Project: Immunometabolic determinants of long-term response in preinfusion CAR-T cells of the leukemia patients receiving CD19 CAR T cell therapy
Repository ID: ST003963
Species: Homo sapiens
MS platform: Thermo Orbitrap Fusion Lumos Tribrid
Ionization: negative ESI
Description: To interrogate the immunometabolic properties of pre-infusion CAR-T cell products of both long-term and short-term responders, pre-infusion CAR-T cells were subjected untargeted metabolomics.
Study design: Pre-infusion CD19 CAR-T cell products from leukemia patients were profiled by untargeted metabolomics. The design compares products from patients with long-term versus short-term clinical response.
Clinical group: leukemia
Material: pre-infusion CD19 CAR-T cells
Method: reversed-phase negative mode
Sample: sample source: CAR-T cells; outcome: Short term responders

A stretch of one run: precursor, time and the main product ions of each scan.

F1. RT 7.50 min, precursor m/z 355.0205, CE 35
Strong (> 15 %):
190.9922 / 204.9886 / 210.9981 / 231.0045 / 251.0107 / 274.9934 / 294.9999
Weak (≤ 15 %):
140.9952 / 206.9872 / 226.9933 / 234.9819 / 246.9991 / 254.9879 / 270.9809 / 271.0168 / 294.9807 / 314.9876 / 355.0195

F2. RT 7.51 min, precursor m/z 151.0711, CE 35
Strong (> 15 %):
86.0510 / 88.0667 / 106.0772 / 151.0703

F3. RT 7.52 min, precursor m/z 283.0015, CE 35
Strong (> 15 %):
68.9954 / 112.9851 / 116.9953 / 118.9922 / 128.9953 / 166.9919 / 178.9920 / 194.9868 / 198.9981 / 202.9919 / 214.9924 / 216.9884 / 222.9814 / 222.9980 / 242.9878 / 262.9939 / 263.0112 / 282.9998

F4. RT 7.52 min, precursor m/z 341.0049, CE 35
Strong (> 15 %):
216.9886 / 236.9951 / 257.0011
Weak (≤ 15 %):
166.9920 / 180.9887 / 212.9963 / 214.9930 / 230.9860 / 232.9836 / 240.9901 / 252.9895 / 260.9783 / 260.9967 / 280.9842 / 300.9903 / 320.9969 / 321.0164 / 341.0035

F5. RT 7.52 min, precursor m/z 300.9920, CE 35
Strong (> 15 %):
116.9953 / 128.9955 / 132.9903 / 144.9902 / 166.9918 / 194.9868 / 197.0027 / 200.9961 / 204.9887 / 216.9884 / 221.0022 / 232.9834 / 240.9894 / 260.9782 / 260.9955 / 280.9834 / 281.0024 / 300.9901

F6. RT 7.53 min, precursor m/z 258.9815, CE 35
Strong (> 15 %):
68.9954 / 102.9484 / 142.9921 / 154.9923 / 190.9924 / 192.9890 / 218.9870 / 230.9859 / 238.9935 / 258.9808
Weak (≤ 15 %):
92.9954 / 140.9956 / 146.9382 / 174.9983 / 178.9927 / 198.9993 / 210.9982 / 219.0063

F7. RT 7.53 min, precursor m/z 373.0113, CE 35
Strong (> 15 %):
228.9888 / 248.9951 / 269.0011
Weak (≤ 15 %):
178.9921 / 198.9986 / 206.9870 / 216.9892 / 242.9867 / 244.9839 / 264.9895 / 272.9786 / 289.0076 / 292.9845 / 312.9909 / 332.9786 / 332.9980 / 357.0137 / 373.0097

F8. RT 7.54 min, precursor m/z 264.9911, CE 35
Strong (> 15 %):
68.9955 / 128.9955 / 176.9962 / 178.9921 / 204.9907 / 216.9887 / 224.9968 / 244.9839 / 264.9901
Weak (≤ 15 %):
112.9853 / 116.9955 / 154.9927 / 161.0014 / 185.0017 / 194.9874 / 197.0021 / 205.0076 / 245.0033

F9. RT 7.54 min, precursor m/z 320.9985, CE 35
Strong (> 15 %):
116.9953 / 166.9920 / 170.9868 / 194.9869 / 204.9886 / 209.1537 / 214.9927 / 216.9884 / 232.9836 / 236.9951 / 240.9895 / 252.9895 / 254.9856 / 260.9782 / 280.9842 / 300.9904 / 301.0099 / 320.9965

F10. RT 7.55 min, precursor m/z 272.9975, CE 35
Strong (> 15 %):
116.9953 / 166.9919 / 204.9888 / 232.9836 / 252.9898 / 272.9964
Weak (≤ 15 %):
92.9954 / 128.9957 / 140.9956 / 142.9921 / 154.9923 / 164.9953 / 169.0075 / 182.9872 / 185.0013 / 192.9897 / 205.0068 / 212.9962

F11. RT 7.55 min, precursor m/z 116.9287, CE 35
Strong (> 15 %):
99.9253 / 116.9280
Weak (≤ 15 %):
73.0291

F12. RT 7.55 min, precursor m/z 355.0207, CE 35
Strong (> 15 %):
190.9922 / 204.9889 / 210.9981 / 231.0045 / 251.0107 / 266.9861 / 274.9936 / 295.0001
Weak (≤ 15 %):
140.9954 / 218.9866 / 226.9929 / 228.9890 / 246.9985 / 254.9882 / 271.0171 / 294.9808 / 314.9875 / 315.0073

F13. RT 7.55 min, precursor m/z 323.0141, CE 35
Strong (> 15 %):
166.9917 / 170.9866 / 178.9919 / 192.9888 / 194.9866 / 198.9981 / 214.9924 / 216.9885 / 219.0040 / 239.0108 / 242.9873 / 254.9860 / 262.9932 / 282.9803 / 282.9990 / 302.9869 / 303.0059 / 323.0130

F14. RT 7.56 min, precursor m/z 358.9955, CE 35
Strong (> 15 %):
254.9856
Weak (≤ 15 %):
92.9953 / 202.9926 / 204.9887 / 230.9870 / 232.9834 / 250.9932 / 270.9988 / 274.9917 / 278.9874 / 290.9865 / 298.9753 / 298.9941 / 318.9813 / 319.0009 / 338.9872 / 339.0072 / 358.9941

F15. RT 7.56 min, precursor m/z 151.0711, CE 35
Strong (> 15 %):
86.0510 / 88.0666 / 106.0771 / 151.0702

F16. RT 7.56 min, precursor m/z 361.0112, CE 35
Strong (> 15 %):
68.9954 / 92.9953 / 94.9946 / 112.9851 / 176.9971 / 209.0031 / 212.9963 / 216.9890 / 240.9909 / 252.9890 / 260.9785 / 272.9951 / 280.9838 / 281.0027 / 300.9903 / 320.9963 / 341.0029 / 361.0087

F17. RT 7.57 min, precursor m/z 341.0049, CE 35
Strong (> 15 %):
216.9887 / 236.9952 / 257.0016 / 300.9905
Weak (≤ 15 %):
166.9921 / 204.9888 / 230.9860 / 232.9842 / 233.0027 / 240.9904 / 252.9895 / 260.9789 / 260.9972 / 280.9841 / 281.0033 / 301.0099 / 320.9968 / 341.0033

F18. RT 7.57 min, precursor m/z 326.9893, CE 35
Strong (> 15 %):
242.9855 / 266.9875
Weak (≤ 15 %):
92.9954 / 102.9485 / 146.9381 / 190.9919 / 203.0120 / 218.9866 / 222.9978 / 238.9930 / 246.9817 / 262.9914 / 267.0056 / 286.9938 / 306.9809 / 307.0005 / 326.9879

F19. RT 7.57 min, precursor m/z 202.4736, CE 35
Strong (> 15 %):
116.9282 / 116.9954 / 154.9923 / 182.9871
Weak (≤ 15 %):
66.9986 / 99.9256 / 104.9954 / 117.9285 / 132.9899 / 135.0043

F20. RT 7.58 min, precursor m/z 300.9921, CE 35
Strong (> 15 %):
116.9953 / 132.9903 / 144.9902 / 166.9919 / 194.9869 / 200.9962 / 204.9886 / 216.9884 / 221.0023 / 232.9836 / 240.9892 / 241.0086 / 252.9896 / 260.9784 / 260.9956 / 280.9840 / 281.0022 / 300.9904

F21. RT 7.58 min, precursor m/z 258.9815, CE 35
Strong (> 15 %):
68.9954 / 190.9923 / 192.9888 / 218.9867 / 230.9857 / 238.9931 / 258.9807
Weak (≤ 15 %):
92.9954 / 102.9484 / 116.9954 / 140.9952 / 146.9381 / 154.9922 / 174.9984 / 178.9927 / 198.9997 / 210.9980 / 219.0056

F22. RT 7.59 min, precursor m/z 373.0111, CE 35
Strong (> 15 %):
228.9887 / 248.9951 / 269.0011
Weak (≤ 15 %):
178.9921 / 198.9983 / 206.9868 / 216.9889 / 242.9861 / 244.9839 / 264.9890 / 272.9783 / 289.0072 / 292.9843 / 312.9908 / 332.9969 / 353.0033 / 357.0133 / 373.0093

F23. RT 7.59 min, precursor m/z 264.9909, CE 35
Strong (> 15 %):
68.9954 / 128.9954 / 176.9957 / 178.9919 / 204.9906 / 216.9883 / 224.9966 / 244.9834 / 264.9897
Weak (≤ 15 %):
112.9850 / 116.9954 / 156.9901 / 164.9952 / 166.9916 / 185.0015 / 194.9872 / 205.0075 / 245.0018

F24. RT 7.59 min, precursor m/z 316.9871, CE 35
Strong (> 15 %):
112.9852 / 116.9953 / 120.9902 / 132.9902 / 152.9964 / 170.9868 / 190.9922 / 193.0079 / 228.9890 / 232.9839 / 248.9957 / 256.9837 / 257.0030 / 268.9839 / 276.9897 / 296.9789 / 296.9964 / 316.9849

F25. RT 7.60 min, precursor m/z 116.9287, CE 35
Strong (> 15 %):
99.9254 / 116.9280
Weak (≤ 15 %):
73.0291

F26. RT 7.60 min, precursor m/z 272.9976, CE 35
Strong (> 15 %):
116.9953 / 166.9918 / 185.0016 / 204.9888 / 212.9964 / 232.9836 / 233.0027 / 252.9899 / 272.9960
Weak (≤ 15 %):
92.9953 / 128.9952 / 154.9922 / 164.9955 / 169.0075 / 182.9869 / 192.9893 / 205.0074 / 253.0084

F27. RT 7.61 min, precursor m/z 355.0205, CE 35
Strong (> 15 %):
190.9922 / 204.9890 / 210.9982 / 231.0047 / 251.0109 / 254.9881 / 266.9862 / 274.9940 / 294.9813 / 295.0000 / 314.9878 / 315.0067
Weak (≤ 15 %):
206.9871 / 228.9891 / 234.9823 / 246.9991 / 270.9808 / 355.0201

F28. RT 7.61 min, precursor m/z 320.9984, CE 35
Strong (> 15 %):
116.9954 / 164.9963 / 166.9921 / 170.9869 / 194.9871 / 204.9888 / 214.9930 / 216.9886 / 232.9838 / 236.9953 / 240.9897 / 252.9892 / 260.9786 / 260.9962 / 280.9843 / 281.0024 / 300.9908 / 320.9974

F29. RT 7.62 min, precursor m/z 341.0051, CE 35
Strong (> 15 %):
216.9885 / 236.9951 / 257.0012 / 280.9839 / 300.9904 / 341.0033
Weak (≤ 15 %):
112.9851 / 166.9921 / 212.9960 / 214.9925 / 232.9836 / 233.0025 / 240.9904 / 252.9889 / 260.9785 / 260.9965 / 281.0033 / 320.9968

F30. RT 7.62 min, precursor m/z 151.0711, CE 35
Strong (> 15 %):
86.0510 / 88.0666 / 106.0772 / 151.0702

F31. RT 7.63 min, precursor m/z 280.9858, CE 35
Strong (> 15 %):
104.9955 / 116.9954 / 128.9961 / 146.9870 / 154.9922 / 164.9962 / 166.9921 / 170.9868 / 194.9872 / 200.9964 / 204.9887 / 220.9837 / 221.0027 / 232.9838 / 240.9892 / 260.9785 / 260.9953 / 280.9842

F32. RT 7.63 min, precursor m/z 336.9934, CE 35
Strong (> 15 %):
116.9955 / 154.9922 / 166.9920 / 173.0013 / 193.0077 / 204.9887 / 213.0137 / 228.9891 / 232.9838 / 252.9896 / 256.9837 / 257.0028 / 268.9836 / 276.9897 / 277.0086 / 296.9789 / 296.9964 / 316.9842

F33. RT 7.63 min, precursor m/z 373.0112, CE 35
Strong (> 15 %):
228.9888 / 248.9951 / 269.0013
Weak (≤ 15 %):
178.9922 / 198.9986 / 206.9866 / 216.9891 / 242.9860 / 244.9841 / 264.9894 / 266.9859 / 272.9788 / 289.0076 / 292.9846 / 312.9910 / 332.9971 / 353.0032 / 373.0095

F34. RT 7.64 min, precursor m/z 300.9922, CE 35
Strong (> 15 %):
116.9952 / 132.9901 / 164.9959 / 166.9917 / 194.9869 / 200.9960 / 204.9887 / 216.9884 / 221.0025 / 232.9837 / 240.9889 / 241.0086 / 252.9897 / 260.9783 / 260.9954 / 280.9840 / 281.0020 / 300.9905

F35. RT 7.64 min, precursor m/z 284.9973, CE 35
Strong (> 15 %):
178.9920 / 216.9885 / 244.9836 / 264.9898 / 284.9959
Weak (≤ 15 %):
92.9955 / 108.9902 / 128.9955 / 154.9918 / 166.9919 / 176.9958 / 194.9869 / 197.0017 / 198.9992 / 224.9968 / 245.0023 / 265.0081 / 267.1962

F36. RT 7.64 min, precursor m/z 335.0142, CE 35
Strong (> 15 %):
140.9954 / 170.9870 / 178.9922 / 190.9923 / 206.9868 / 210.9980 / 226.9928 / 228.9886 / 231.0046 / 246.9991 / 254.9876 / 266.9857 / 274.9936 / 294.9804 / 294.9998 / 314.9871 / 315.0067 / 335.0133

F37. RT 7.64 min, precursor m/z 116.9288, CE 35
Strong (> 15 %):
99.9254 / 116.9280
Weak (≤ 15 %):
73.0291

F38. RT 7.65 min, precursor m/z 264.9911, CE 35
Strong (> 15 %):
68.9954 / 178.9919 / 194.9872 / 216.9883 / 224.9968 / 244.9836 / 264.9895
Weak (≤ 15 %):
112.9851 / 116.9952 / 128.9953 / 156.9903 / 166.9918 / 176.9957 / 185.0016 / 197.0019 / 204.9907 / 205.0078 / 245.0023

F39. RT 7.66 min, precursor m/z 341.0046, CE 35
Strong (> 15 %):
216.9887 / 236.9952 / 252.9895 / 257.0015 / 280.9840 / 300.9905 / 320.9967 / 341.0036
Weak (≤ 15 %):
166.9924 / 212.9961 / 232.9846 / 233.0029 / 240.9897 / 254.9864 / 260.9783 / 260.9966 / 272.9955 / 281.0030

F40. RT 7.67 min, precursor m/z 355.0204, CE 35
Strong (> 15 %):
140.9951 / 178.9920 / 190.9919 / 204.9886 / 206.9867 / 210.9979 / 226.9927 / 228.9885 / 231.0043 / 251.0104 / 254.9873 / 266.9859 / 270.9801 / 274.9932 / 294.9803 / 294.9998 / 314.9871 / 334.9936

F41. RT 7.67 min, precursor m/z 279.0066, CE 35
Strong (> 15 %):
130.9921 / 140.9953 / 190.9920 / 192.9888 / 210.9980 / 218.9866 / 231.0042 / 238.9930 / 258.9990 / 279.0052
Weak (≤ 15 %):
68.9954 / 92.9955 / 116.9952 / 152.9954 / 194.9868 / 202.9921 / 230.9871 / 258.9815

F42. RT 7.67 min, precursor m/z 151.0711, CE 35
Strong (> 15 %):
86.0510 / 88.0667 / 106.0773 / 151.0704
Weak (≤ 15 %):
133.0599

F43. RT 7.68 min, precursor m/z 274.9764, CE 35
Strong (> 15 %):
92.9956 / 130.9924 / 158.9873 / 254.9865 / 274.9755
Weak (≤ 15 %):
68.9956 / 108.9904 / 140.9957 / 142.9923 / 174.9819 / 178.9923 / 206.9871 / 208.9838 / 214.9926 / 234.9822 / 234.9987 / 255.0049

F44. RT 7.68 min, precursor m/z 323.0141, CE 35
Strong (> 15 %):
92.9953 / 116.9954 / 166.9918 / 178.9919 / 192.9892 / 198.9982 / 214.9921 / 216.9884 / 219.0039 / 234.9986 / 242.9872 / 254.9861 / 262.9931 / 282.9803 / 282.9991 / 302.9868 / 303.0060 / 323.0125

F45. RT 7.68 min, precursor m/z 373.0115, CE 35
Strong (> 15 %):
228.9888 / 248.9951 / 269.0010 / 292.9843
Weak (≤ 15 %):
178.9923 / 198.9987 / 216.9888 / 242.9861 / 244.9839 / 264.9891 / 266.9860 / 272.9784 / 289.0074 / 312.9903 / 332.9773 / 332.9971 / 353.0032 / 373.0097

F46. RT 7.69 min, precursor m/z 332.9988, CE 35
Strong (> 15 %):
116.9953 / 128.9954 / 140.9953 / 178.9921 / 188.9966 / 206.9866 / 209.0023 / 216.9885 / 228.9889 / 244.9834 / 248.9953 / 252.9897 / 264.9899 / 272.9781 / 272.9959 / 292.9843 / 312.9904 / 332.9972

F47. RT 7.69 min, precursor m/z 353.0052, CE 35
Strong (> 15 %):
170.9868 / 178.9918 / 206.9866 / 216.9885 / 226.9929 / 228.9885 / 244.9835 / 246.9990 / 248.9949 / 264.9890 / 266.9852 / 269.0010 / 272.9781 / 292.9843 / 312.9903 / 332.9772 / 332.9972 / 353.0038

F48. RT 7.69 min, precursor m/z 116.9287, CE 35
Strong (> 15 %):
99.9253 / 116.9280
Weak (≤ 15 %):
73.0291

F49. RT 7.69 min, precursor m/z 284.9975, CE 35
Strong (> 15 %):
178.9921 / 216.9886 / 224.9969 / 244.9837 / 264.9900 / 284.9961
Weak (≤ 15 %):
92.9953 / 116.9954 / 128.9955 / 154.9922 / 166.9921 / 176.9958 / 194.9874 / 197.0019 / 198.9985 / 205.0071 / 265.0085 / 267.1960

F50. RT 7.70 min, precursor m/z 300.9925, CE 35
Strong (> 15 %):
116.9953 / 132.9902 / 166.9919 / 185.0020 / 194.9868 / 200.9959 / 204.9885 / 216.9885 / 221.0023 / 232.9834 / 240.9890 / 252.9893 / 260.9782 / 260.9955 / 261.0140 / 280.9839 / 281.0016 / 300.9904

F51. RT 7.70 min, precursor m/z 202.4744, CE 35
Strong (> 15 %):
116.9280 / 116.9952 / 154.9921 / 182.9868
Weak (≤ 15 %):
64.0783 / 66.9988 / 75.9366 / 80.9018 / 99.9257 / 108.9556 / 132.9906 / 135.0048 / 162.9997 / 183.0057 / 183.0261 / 184.0442

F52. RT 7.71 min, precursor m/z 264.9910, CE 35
Strong (> 15 %):
128.9954 / 178.9921 / 216.9886 / 244.9837 / 264.9899
Weak (≤ 15 %):
68.9954 / 96.9597 / 112.9851 / 116.9952 / 130.9922 / 154.9924 / 156.9901 / 176.9958 / 194.9870 / 197.0022 / 204.9911 / 205.0080 / 224.9971

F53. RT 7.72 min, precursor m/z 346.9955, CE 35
Strong (> 15 %):
68.9954 / 112.9852 / 130.9921 / 190.9922 / 194.9878 / 218.9866 / 222.9981 / 238.9928 / 240.9888 / 246.9812 / 266.9875 / 278.9857 / 286.9939 / 306.9803 / 307.0002 / 326.9867 / 327.0069 / 346.9929

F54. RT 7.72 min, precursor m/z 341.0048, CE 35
Strong (> 15 %):
216.9884 / 236.9949 / 240.9901 / 252.9889 / 257.0010 / 260.9966 / 280.9838 / 281.0029 / 300.9903 / 320.9966 / 341.0029
Weak (≤ 15 %):
170.9867 / 204.9890 / 212.9960 / 214.9926 / 233.0024 / 254.9859 / 321.0158

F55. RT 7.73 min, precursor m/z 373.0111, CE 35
Strong (> 15 %):
228.9886 / 248.9949 / 269.0011 / 292.9842 / 312.9906
Weak (≤ 15 %):
178.9920 / 198.9980 / 216.9886 / 244.9837 / 264.9891 / 266.9855 / 272.9783 / 289.0074 / 293.0033 / 332.9778 / 332.9972 / 353.0032 / 373.0094

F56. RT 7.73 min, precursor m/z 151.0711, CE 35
Strong (> 15 %):
86.0511 / 88.0667 / 106.0773 / 151.0704

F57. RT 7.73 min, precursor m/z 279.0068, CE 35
Strong (> 15 %):
190.9920 / 210.9978 / 218.9864 / 231.0040 / 238.9929 / 258.9991 / 279.0051
Weak (≤ 15 %):
92.9954 / 96.9596 / 116.9955 / 130.9920 / 132.9904 / 140.9953 / 145.0076 / 152.9953 / 192.9889 / 258.9815 / 261.1483

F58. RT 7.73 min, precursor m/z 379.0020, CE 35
Strong (> 15 %):
68.9954 / 112.9851 / 130.9920 / 182.9868 / 202.9924 / 204.9887 / 230.9869 / 250.9930 / 254.9871 / 270.9991 / 278.9873 / 290.9854 / 298.9940 / 318.9806 / 319.0002 / 338.9870 / 358.9928 / 378.9994

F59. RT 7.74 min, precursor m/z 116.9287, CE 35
Strong (> 15 %):
99.9253 / 116.9280
Weak (≤ 15 %):
73.0291

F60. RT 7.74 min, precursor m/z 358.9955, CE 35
Strong (> 15 %):
250.9931 / 254.9856 / 278.9875 / 298.9941
Weak (≤ 15 %):
92.9953 / 202.9919 / 204.9887 / 222.9980 / 230.9869 / 232.9839 / 270.9988 / 274.9919 / 290.9855 / 318.9807 / 319.0011 / 338.9870 / 339.0070 / 358.9936

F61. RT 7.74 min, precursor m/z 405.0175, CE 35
Strong (> 15 %):
240.9889 / 260.9949 / 281.0011 / 301.0082 / 324.9904
Weak (≤ 15 %):
112.9852 / 254.9860 / 256.9835 / 257.0027 / 268.9840 / 276.9896 / 278.9862 / 284.9786 / 296.9961 / 300.9897 / 304.9845 / 321.0145 / 344.9974

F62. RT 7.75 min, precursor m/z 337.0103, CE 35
Strong (> 15 %):
116.9953 / 154.9921 / 190.9920 / 193.0076 / 204.9886 / 228.9888 / 232.9836 / 248.9953 / 252.9897 / 256.9835 / 257.0026 / 268.9832 / 276.9897 / 296.9785 / 296.9962 / 316.9841 / 317.0028 / 337.0093

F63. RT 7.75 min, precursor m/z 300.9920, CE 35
Strong (> 15 %):
116.9952 / 132.9900 / 166.9918 / 194.9867 / 200.9959 / 204.9885 / 212.9960 / 216.9884 / 221.0019 / 232.9834 / 240.9888 / 241.0087 / 252.9893 / 260.9782 / 260.9954 / 280.9840 / 281.0016 / 300.9903

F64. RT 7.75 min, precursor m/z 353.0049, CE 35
Strong (> 15 %):
170.9868 / 178.9920 / 216.9884 / 226.9928 / 228.9886 / 244.9837 / 246.9995 / 248.9949 / 264.9894 / 266.9852 / 269.0010 / 272.9782 / 272.9966 / 292.9844 / 312.9905 / 332.9774 / 332.9971 / 353.0034

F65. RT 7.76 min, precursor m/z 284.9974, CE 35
Strong (> 15 %):
178.9921 / 216.9886 / 224.9966 / 244.9838 / 264.9898 / 284.9961
Weak (≤ 15 %):
116.9953 / 128.9955 / 154.9923 / 166.9923 / 176.9961 / 194.9872 / 197.0013 / 198.9984 / 204.9903 / 220.9833 / 245.0023 / 265.0086

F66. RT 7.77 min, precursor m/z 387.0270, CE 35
Strong (> 15 %):
202.9922 / 216.9887 / 222.9982 / 243.0045 / 263.0106 / 282.9803 / 283.0169 / 286.9940 / 306.9809 / 307.0006 / 326.9873 / 327.0069
Weak (≤ 15 %):
238.9931 / 240.9888 / 254.9855 / 266.9876 / 278.9872 / 346.9939

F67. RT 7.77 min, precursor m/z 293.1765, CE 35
Strong (> 15 %):
220.1463 / 221.1541 / 236.1049
Weak (≤ 15 %):
71.0137 / 177.0919 / 192.1153 / 205.1230 / 293.1754

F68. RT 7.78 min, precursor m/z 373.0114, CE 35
Strong (> 15 %):
228.9886 / 248.9948 / 266.9853 / 269.0009 / 292.9843 / 312.9903 / 332.9970
Weak (≤ 15 %):
178.9922 / 198.9982 / 216.9885 / 224.9963 / 244.9833 / 264.9892 / 272.9784 / 289.0075 / 332.9777 / 353.0031 / 373.0095

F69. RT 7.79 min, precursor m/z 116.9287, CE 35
Strong (> 15 %):
99.9254 / 116.9281
Weak (≤ 15 %):
73.0291

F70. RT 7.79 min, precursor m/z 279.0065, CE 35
Strong (> 15 %):
140.9952 / 190.9920 / 210.9981 / 218.9867 / 231.0046 / 238.9930 / 258.9814 / 258.9992 / 279.0052
Weak (≤ 15 %):
68.9954 / 92.9955 / 96.9598 / 116.9953 / 142.9932 / 146.9873 / 152.9955 / 192.9890 / 230.9873

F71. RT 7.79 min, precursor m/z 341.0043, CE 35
Strong (> 15 %):
166.9920 / 204.9886 / 216.9885 / 232.9839 / 236.9951 / 240.9895 / 252.9890 / 254.9857 / 257.0014 / 260.9966 / 280.9839 / 281.0027 / 300.9903 / 320.9968 / 341.0031
Weak (≤ 15 %):
212.9958 / 260.9785 / 301.0091

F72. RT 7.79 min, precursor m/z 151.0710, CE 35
Strong (> 15 %):
86.0510 / 88.0667 / 106.0772 / 151.0703

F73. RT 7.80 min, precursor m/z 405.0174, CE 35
Strong (> 15 %):
240.9889 / 260.9951 / 281.0014 / 301.0082 / 324.9910 / 344.9976
Weak (≤ 15 %):
231.0047 / 254.9859 / 256.9841 / 258.9992 / 268.9840 / 276.9896 / 284.9782 / 296.9958 / 304.9846 / 321.0143 / 344.9777 / 364.9829

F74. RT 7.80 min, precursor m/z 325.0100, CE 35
Strong (> 15 %):
128.9963 / 178.9919 / 183.0115 / 194.9868 / 214.9927 / 216.9884 / 224.9962 / 228.9886 / 244.9835 / 245.0022 / 256.9832 / 264.9894 / 265.0077 / 284.9780 / 284.9960 / 304.9835 / 305.0024 / 325.0094
